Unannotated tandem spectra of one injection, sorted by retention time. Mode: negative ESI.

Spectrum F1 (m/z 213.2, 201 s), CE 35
+++ (>30%):
197.3, 192.5
++ (5-30%):
172.3, 168.3, 168.9, 198.1, 164.2, 164.7, 100.2, 116.4, 148.3, 150.5, 172.7, 194.2, 122.4
+ (<5%):
128.5, 193.4

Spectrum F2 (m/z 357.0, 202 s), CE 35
+++ (>30%):
316.5, 336.4, 292.3
++ (5-30%):
192.6, 274.3, 310.4, 296.3, 299.3, 252.5, 290.4, 212.5, 232.7, 318.5, 328.5, 338.3, 276.5, 208.0, 193.3, 224.3, 268.3, 266.2, 270.4, 301.0, 148.1, 308.3, 168.1, 204.3, 144.2

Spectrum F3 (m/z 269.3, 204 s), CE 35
+++ (>30%):
248.5, 228.3, 164.3, 224.7, 182.4, 253.2, 196.2, 120.7
++ (5-30%):
188.5, 154.0, 250.4, 241.6, 269.6, 140.6, 180.4, 208.5, 116.2, 136.2, 248.0, 160.2

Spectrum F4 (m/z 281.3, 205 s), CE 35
+++ (>30%):
260.4, 240.4, 176.4, 196.3, 234.3, 216.3, 232.3
++ (5-30%):
220.4, 156.4, 132.3, 200.3, 217.3, 236.6, 152.4, 130.2, 164.3, 198.2, 208.9, 138.1, 122.0
+ (<5%):
190.2, 179.0, 233.3, 262.1

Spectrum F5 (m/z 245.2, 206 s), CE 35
+++ (>30%):
180.3, 204.3, 224.4, 216.4
++ (5-30%):
156.5, 181.5, 198.2, 184.3, 112.1, 134.7, 178.4, 140.3, 120.1, 138.7, 140.9, 136.3, 152.4, 199.3, 245.4
+ (<5%):
196.0

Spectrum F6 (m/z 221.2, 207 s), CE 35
+++ (>30%):
154.3, 156.3, 180.4, 200.3, 172.4, 174.5, 192.4
++ (5-30%):
176.2, 116.1, 132.4, 152.5, 160.4, 128.2, 124.3, 136.2, 156.9, 160.1
+ (<5%):
177.1

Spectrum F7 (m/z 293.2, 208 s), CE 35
+++ (>30%):
274.2, 232.5, 272.4
++ (5-30%):
228.4, 160.4, 248.7, 188.4, 224.4, 208.2, 168.2, 176.2, 244.1, 212.6, 191.5, 252.3, 180.3, 192.5, 275.0, 184.3, 178.3, 204.8, 220.7
+ (<5%):
188.9, 235.9, 220.2, 234.8

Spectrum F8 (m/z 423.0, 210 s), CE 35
+++ (>30%):
298.3, 362.4, 382.4, 402.4, 318.5, 171.4
++ (5-30%):
342.3, 322.3, 316.3, 213.6, 314.7, 338.4, 278.3, 403.9, 334.4, 166.3, 302.4, 312.3, 358.4, 172.0, 254.2, 346.7, 376.4, 340.4, 354.2, 374.6, 214.3, 192.4

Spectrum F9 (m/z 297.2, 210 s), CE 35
+++ (>30%):
278.6, 256.4, 276.4, 232.3, 155.7, 168.3, 144.3, 192.4, 212.5
++ (5-30%):
236.5, 164.6, 126.5, 224.4, 112.2, 216.6, 228.2, 172.0, 194.2, 277.3, 178.8, 248.9
+ (<5%):
152.1, 252.2, 257.0

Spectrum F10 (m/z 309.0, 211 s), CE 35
+++ (>30%):
204.4, 224.2, 135.3, 288.3
++ (5-30%):
208.4, 248.4, 268.4, 244.4, 228.4, 216.0, 242.4, 156.4, 166.6, 264.6, 132.3, 180.3, 158.2, 246.8, 192.8, 220.2, 240.2, 196.5, 160.6
+ (<5%):
205.2, 225.0, 134.1, 250.1

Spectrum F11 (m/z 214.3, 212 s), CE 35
+++ (>30%):
155.4
++ (5-30%):
156.1

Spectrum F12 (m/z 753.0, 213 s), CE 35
+++ (>30%):
732.7, 488.5, 752.9, 374.7, 588.6, 406.4, 568.7, 716.7, 526.7, 584.6, 400.6, 416.6, 506.5, 528.5, 570.6
++ (5-30%):
508.5, 328.4, 380.4, 384.5, 464.6, 486.3, 592.5, 672.7, 674.6, 324.6, 342.3, 502.2, 522.4

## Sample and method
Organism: Mus musculus
Acquired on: ABI Sciex 5500 QTrap
Preparation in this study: Lens homogenized in PBS, chloroform/methanol extraction with NaCl phase separation, dried organic phase reconstituted in chloroform/methanol; reversed-phase C18 LC, negative mode on ABI Sciex 5500 QTrap (EMS with IDA, precursor scans).
Genotype: Gpx4 knockout
Method: EMS with IDA, negative mode, C18
Material: embryonic eye lens
Time: embryonic day 18.5
Run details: chromatography: Reversed phase; Thermo Accucore C18 (100 x 4.6mm, 2um)
Title: Deficiency in glutathione peroxidase 4 (GPX4) results in abnormal lens development and newborn cataract
Accession: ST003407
